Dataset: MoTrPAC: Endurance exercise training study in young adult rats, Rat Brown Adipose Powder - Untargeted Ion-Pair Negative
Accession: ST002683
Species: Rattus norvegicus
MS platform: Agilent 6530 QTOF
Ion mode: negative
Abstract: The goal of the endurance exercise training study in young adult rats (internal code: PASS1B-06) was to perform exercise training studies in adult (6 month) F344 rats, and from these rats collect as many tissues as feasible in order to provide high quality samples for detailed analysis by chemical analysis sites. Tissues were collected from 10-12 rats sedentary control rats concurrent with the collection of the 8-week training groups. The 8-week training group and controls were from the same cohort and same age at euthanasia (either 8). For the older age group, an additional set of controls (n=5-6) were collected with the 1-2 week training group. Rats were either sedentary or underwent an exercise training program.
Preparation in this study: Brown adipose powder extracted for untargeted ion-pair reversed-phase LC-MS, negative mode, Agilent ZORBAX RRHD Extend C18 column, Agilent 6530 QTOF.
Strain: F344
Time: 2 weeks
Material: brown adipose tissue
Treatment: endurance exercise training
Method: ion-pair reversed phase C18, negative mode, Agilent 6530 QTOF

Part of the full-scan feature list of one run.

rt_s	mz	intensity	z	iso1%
891	1018.406	2.0e3	1	56
891	751.075	2.0e3	-	-
892	653.300	9.3e3	1	40
892	407.188	8.7e3	-	-
892	557.384	7.5e3	1	26
892	673.358	7.3e3	-	-
892	552.332	6.2e3	1	34
892	607.326	5.3e3	-	-
892	843.314	5.0e3	1	43
892	378.157	4.3e3	-	-
892	669.297	3.5e3	-	-
892	954.498	2.8e3	-	-
892	833.464	2.8e3	-	-
892	925.167	2.3e3	-	-
892	335.188	2.1e3	-	-
892	388.181	2.0e3	-	-
893	592.251	6.4e3	-	-
893	1014.472	4.4e3	1	50
893	802.471	3.9e3	-	-
893	646.309	2.3e3	-	-
893	402.260	2.0e3	-	-
893	415.354	2.0e3	-	-
894	751.275	1.0e4	-	-
894	836.253	9.3e3	-	-
894	929.493	8.3e3	1	46
894	750.072	8.1e3	-	-
894	835.050	6.0e3	-	-
894	921.232	5.2e3	-	-
894	531.348	5.0e3	-	-
894	566.331	4.4e3	-	-
894	225.186	3.6e3	-	-
894	822.611	2.5e3	-	-
894	998.289	2.2e3	-	-
895	367.217	5.7e3	-	-
895	594.302	5.1e3	-	-
895	506.350	3.5e3	-	-
895	666.097	2.8e3	1	60
895	297.243	2.8e3	-	-
895	596.324	2.2e3	-	-
895	408.191	2.1e3	-	-
896	812.455	3.8e3	-	-
896	583.284	2.8e3	-	-
897	621.306	1.1e4	-	-
897	811.515	9.5e3	-	-
897	609.257	9.2e3	-	-
897	1026.322	6.9e3	1	53
897	1002.324	6.8e3	1	52
897	303.233	6.1e3	-	-
897	573.320	5.8e3	-	-
897	714.299	5.7e3	-	-
897	892.518	5.1e3	1	53
897	694.235	4.6e3	-	-
897	833.497	4.0e3	-	-
897	835.513	3.8e3	1	71
897	435.211	3.4e3	-	-
897	851.475	3.0e3	-	-
897	944.944	2.5e3	-	-
897	884.256	2.2e3	-	-
897	436.252	2.2e3	-	-
897	799.276	2.0e3	-	-
898	482.350	6.8e3	1	39
898	953.495	5.4e3	-	-
898	740.256	5.0e3	-	-
898	411.243	4.6e3	-	-
898	485.324	4.4e3	-	-
898	1038.472	3.3e3	1	44
898	567.327	3.3e3	-	-
898	205.083	3.1e3	-	-
898	161.093	3.0e3	-	-
898	825.235	2.8e3	-	-
898	1123.449	2.5e3	-	-
898	360.291	2.4e3	-	-
898	1113.633	2.2e3	-	-
899	1148.654	1.1e4	1	60
899	1043.611	1.0e4	1	55
899	687.325	7.1e3	1	34
899	945.232	7.0e3	1	49
899	684.350	5.3e3	1	49
899	755.211	5.3e3	-	-
899	1091.648	4.8e3	1	59
899	1030.210	4.3e3	1	49
899	1128.590	3.5e3	-	-
899	854.501	3.1e3	-	-
899	986.608	3.0e3	-	-
899	1115.188	2.9e3	-	-
899	611.272	2.3e3	-	-
899	446.288	2.1e3	-	-
900	1114.626	5.3e3	-	-
900	1074.318	3.8e3	1	45
900	826.226	3.1e3	-	-
900	911.202	2.7e3	-	-
900	546.283	2.2e3	-	-
900	213.186	2.2e3	-	-
901	655.421	9.2e3	1	50
901	543.307	6.9e3	-	-
901	1019.610	6.7e3	1	65
901	1090.621	5.2e3	-	-
901	557.362	5.0e3	1	39
901	540.332	3.9e3	1	41
901	970.352	3.4e3	1	45
